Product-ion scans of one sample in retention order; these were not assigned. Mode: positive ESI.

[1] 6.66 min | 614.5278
质荷比	相对强度
133.087	152
177.112	233
183.211	69
221.138	117
265.163	118
299.258	141
315.292	116
316.288	69
321.237	89
337.105	94
415.253	236
582.856	79
597.458	999
598.461	335

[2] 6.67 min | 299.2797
质荷比	相对强度
111.116	187
123.117	361
133.104	125
141.127	794
142.130	170
165.128	142
169.160	132
235.240	153
245.224	424
246.230	164
253.253	413
263.238	421
281.247	462
297.241	999

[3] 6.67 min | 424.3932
质荷比	相对强度
111.117	46
133.085	318
151.099	65
169.197	81
177.113	81
213.221	56
221.140	74
239.149	422
240.150	65
257.245	128
301.271	48
407.335	999
408.340	223
421.352	48

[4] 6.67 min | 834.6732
质荷比	相对强度
113.132	147
125.133	133
133.085	279
177.109	254
309.190	200
315.290	140
359.308	129
734.556	129
737.505	577
738.502	243
739.511	154
817.591	999
818.589	358
819.576	215

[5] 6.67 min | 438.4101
质荷比	相对强度
102.069	43
133.085	170
155.099	39
177.113	136
183.208	48
221.142	58
227.230	69
239.149	603
240.151	85
265.165	38
271.267	92
421.351	999
422.355	230
423.356	47

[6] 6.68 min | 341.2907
质荷比	相对强度
105.034	627
116.927	50
118.089	77
141.128	52
145.103	47
153.104	52
163.036	52
163.076	999
164.080	174
187.138	47
229.056	52
293.221	59
301.141	56
328.243	50

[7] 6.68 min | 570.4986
质荷比	相对强度
117.088	49
133.086	107
177.112	176
178.114	49
183.209	55
221.138	106
271.262	61
315.291	78
327.204	66
371.228	312
372.236	56
553.430	999
554.436	329
555.435	61

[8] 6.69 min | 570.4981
质荷比	相对强度
133.086	202
177.112	213
183.210	62
221.138	69
265.164	60
283.171	65
315.286	78
327.198	80
371.228	388
372.231	100
509.404	45
553.431	999
554.434	410
555.436	86

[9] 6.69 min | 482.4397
质荷比	相对强度
133.087	176
141.164	43
177.112	165
183.211	42
221.137	67
239.147	52
271.260	61
283.175	490
284.180	48
285.184	37
315.290	71
465.380	999
466.383	287
467.383	36

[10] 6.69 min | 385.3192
质荷比	相对强度
107.070	999
135.124	583
147.047	541
166.092	520
175.099	458
177.110	749
191.108	562
207.057	458
251.130	562
274.186	478
331.269	583
360.703	520
365.325	478
369.291	770

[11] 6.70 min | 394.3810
质荷比	相对强度
105.069	49
127.148	56
133.085	110
139.109	38
151.097	38
155.099	37
177.111	145
183.209	71
195.123	915
196.127	110
275.270	57
377.326	999
378.328	230
379.330	52

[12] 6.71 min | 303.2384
质荷比	相对强度
89.022	51
99.008	39
145.086	999
146.090	125
191.090	31
201.150	120
202.149	36
219.159	49

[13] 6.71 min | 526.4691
质荷比	相对强度
133.086	170
177.113	220
183.211	61
184.214	56
221.138	75
239.150	61
265.164	64
271.263	64
309.187	49
327.201	488
328.206	94
509.406	999
510.408	345
511.411	99

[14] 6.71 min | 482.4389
质荷比	相对强度
133.086	196
177.112	159
183.211	47
221.140	94
239.151	44
265.164	48
271.262	56
283.176	697
284.178	85
315.290	47
384.238	35
465.378	999
466.382	233
467.384	86

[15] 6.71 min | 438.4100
质荷比	相对强度
127.149	81
133.086	326
151.095	51
155.098	44
177.112	145
183.210	71
239.150	851
240.152	144
265.168	32
271.262	37
421.352	999
422.354	280
423.357	70

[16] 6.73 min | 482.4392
质荷比	相对强度
133.086	146
177.113	152
183.212	57
195.122	58
221.139	139
265.164	46
271.260	52
283.176	775
284.180	120
315.288	31
377.323	32
465.379	999
466.382	273
467.383	50

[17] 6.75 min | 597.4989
质荷比	相对强度
117.090	188
133.086	758
177.112	780
183.209	320
221.138	417
227.204	147
227.237	219
265.163	141
271.260	298
283.171	166
309.194	157
315.288	345
415.253	999
416.260	254

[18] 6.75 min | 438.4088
质荷比	相对强度
133.086	252
151.097	63
177.112	142
183.210	52
195.122	55
199.126	42
221.140	42
239.149	999
240.152	104
243.153	34
271.264	40
421.353	545
422.356	180
423.357	37

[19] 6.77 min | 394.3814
质荷比	相对强度
133.086	131
177.111	71
183.209	31
195.123	999
196.127	84
377.326	528
378.330	113

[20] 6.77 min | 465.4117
质荷比	相对强度
133.085	409
177.112	217
178.118	59
183.212	79
195.126	87
221.138	86
239.147	107
265.164	54
266.166	63
271.263	83
283.175	999
284.178	105
315.290	47
463.288	52

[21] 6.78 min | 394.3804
质荷比	相对强度
127.147	38
133.085	139
134.088	44
151.096	49
177.112	100
195.123	999
196.126	89
377.327	553
378.330	179

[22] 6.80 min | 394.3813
质荷比	相对强度
133.086	177
177.113	83
195.123	999
196.126	79
377.326	632
378.329	197

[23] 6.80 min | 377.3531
质荷比	相对强度
127.149	67
133.085	238
134.086	37
151.097	131
177.112	209
195.122	999
196.127	119
329.123	32
375.298	76

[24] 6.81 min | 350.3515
质荷比	相对强度
133.088	143
141.165	31
151.097	999
152.099	80
183.212	36
333.299	239
334.300	61

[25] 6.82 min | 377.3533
质荷比	相对强度
105.069	41
107.069	55
113.132	40
127.147	101
133.087	366
134.095	38
149.062	40
151.095	41
177.115	203
195.122	999
196.128	125
196.155	45
197.123	57
227.231	41

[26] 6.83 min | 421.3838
质荷比	相对强度
113.131	72
127.147	157
133.085	485
151.092	83
177.110	261
182.081	75
183.211	124
195.119	147
239.148	999
240.151	106
242.057	70
266.173	72
272.266	103
283.242	72

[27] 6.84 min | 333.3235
质荷比	相对强度
105.033	315
113.132	67
119.018	54
127.095	59
127.147	59
133.085	143
149.060	999
150.060	140
151.098	487
163.072	67
186.114	73
209.990	59
279.704	75
289.221	62

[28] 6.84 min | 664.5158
质荷比	相对强度
131.071	137
221.140	127
287.142	122
311.267	142
325.198	254
365.137	999
366.132	245
381.106	122
643.499	161
644.484	142
660.512	181
661.523	196
662.514	152
662.573	142

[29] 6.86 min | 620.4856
质荷比	相对强度
144.077	508
163.076	726
169.103	527
205.090	491
229.093	508
255.166	454
273.140	491
337.101	472
416.263	654
559.347	527
565.418	472
617.414	491
617.498	999
618.479	545

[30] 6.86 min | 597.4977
质荷比	相对强度
133.085	664
177.112	425
183.212	239
221.138	182
265.161	249
271.267	172
309.183	182
311.254	182
315.289	416
327.200	172
371.230	263
415.255	999
580.458	163
595.256	177

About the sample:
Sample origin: Homo sapiens
Acquired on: maXis
Material: skin swab
Dataset: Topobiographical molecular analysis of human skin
